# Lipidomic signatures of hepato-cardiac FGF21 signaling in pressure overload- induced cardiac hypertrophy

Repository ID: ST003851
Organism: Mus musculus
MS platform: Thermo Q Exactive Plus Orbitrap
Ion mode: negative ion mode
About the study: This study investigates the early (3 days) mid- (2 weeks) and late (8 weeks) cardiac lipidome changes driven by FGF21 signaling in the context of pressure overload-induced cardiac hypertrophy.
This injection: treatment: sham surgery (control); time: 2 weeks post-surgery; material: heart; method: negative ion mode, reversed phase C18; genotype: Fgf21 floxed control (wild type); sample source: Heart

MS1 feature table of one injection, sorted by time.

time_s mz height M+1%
58 524.2786 9.1e6 31
58 508.2683 1.4e6 30
59 538.3156 5.7e5 31
60 588.3313 5.1e6 33
61 552.2739 1.3e6 29
61 159.9744 4.2e5 -
62 564.3310 1.8e7 28
62 500.2789 2.0e6 29
62 339.2004 8.5e5 20
62 319.2283 7.6e5 21
62 193.9258 4.2e5 -
64 476.2786 1.2e6 23
67 590.3472 7.4e5 31
67 199.8502 6.8e5 -
71 464.2785 3.4e6 23
74 342.8557 4.6e5 -
74 473.2829 1.1e6 32
74 193.9257 5.6e5 -
75 480.3099 1.4e6 22
76 540.3308 7.3e7 26
76 1035.6643 1.3e6 56
76 688.2618 4.9e5 -
76 689.2598 6.5e5 32
78 566.3468 5.2e6 -
78 159.9744 4.5e5 -
79 215.0092 9.3e5 -
80 452.2788 4.0e6 22
80 567.3503 1.4e6 18
82 193.9257 4.6e5 -
84 478.2943 1.7e6 23
85 524.3362 4.0e5 -
86 258.9009 2.3e6 3
89 526.3519 4.3e5 27
90 554.3469 1.2e6 27
92 436.2839 2.4e6 19
96 462.2997 7.8e5 26
98 258.9009 2.3e6 -
98 200.8580 6.4e6 -
98 201.8581 1.5e6 6
98 259.9010 5.6e5 -
